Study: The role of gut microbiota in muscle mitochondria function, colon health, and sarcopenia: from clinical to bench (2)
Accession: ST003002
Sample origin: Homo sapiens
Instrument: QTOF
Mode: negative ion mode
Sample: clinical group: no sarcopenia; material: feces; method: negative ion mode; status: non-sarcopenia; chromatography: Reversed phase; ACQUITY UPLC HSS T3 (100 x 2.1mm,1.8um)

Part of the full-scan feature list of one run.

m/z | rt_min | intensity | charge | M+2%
567.192 | 6.46 | 7.7e2 | - | -
449.289 | 6.46 | 3.7e2 | - | -
103.977 | 6.46 | 3.4e2 | - | -
158.847 | 6.46 | 3.2e2 | - | -
979.425 | 6.46 | 3.0e2 | - | -
491.207 | 6.47 | 1.4e3 | - | -
961.438 | 6.47 | 7.7e2 | 1 | -
441.284 | 6.47 | 5.6e2 | - | -
143.866 | 6.47 | 5.2e2 | - | -
223.840 | 6.47 | 4.4e2 | - | -
195.933 | 6.47 | 4.3e2 | - | -
416.197 | 6.48 | 6.6e2 | - | -
527.184 | 6.48 | 5.9e2 | - | -
141.868 | 6.48 | 5.5e2 | - | -
153.869 | 6.48 | 5.0e2 | - | -
589.175 | 6.48 | 4.0e2 | - | -
78.959 | 6.48 | 3.8e2 | - | -
886.430 | 6.48 | 3.6e2 | - | -
155.865 | 6.48 | 3.2e2 | - | -
888.443 | 6.49 | 1.1e3 | 1 | -
890.457 | 6.49 | 8.0e2 | 1 | -
141.128 | 6.49 | 6.9e2 | - | -
481.209 | 6.49 | 5.9e2 | - | -
418.212 | 6.50 | 1.2e3 | 1 | -
454.189 | 6.50 | 3.1e2 | - | -
329.232 | 6.51 | 5.9e2 | - | -
413.199 | 6.51 | 4.8e2 | - | -
224.062 | 6.51 | 3.5e2 | - | -
517.314 | 6.51 | 4.9e2 | - | -
222.830 | 6.51 | 4.0e2 | - | -
365.197 | 6.51 | 3.7e2 | - | -
411.184 | 6.52 | 6.0e2 | - | -
197.904 | 6.52 | 4.4e2 | - | -
164.837 | 6.53 | 1.2e3 | - | -
141.017 | 6.53 | 4.4e2 | - | -
520.909 | 6.53 | 3.1e2 | - | -
565.282 | 6.54 | 3.5e2 | - | -
145.865 | 6.54 | 2.7e2 | - | -
291.160 | 6.55 | 4.0e2 | - | -
281.248 | 6.55 | 3.3e2 | - | -
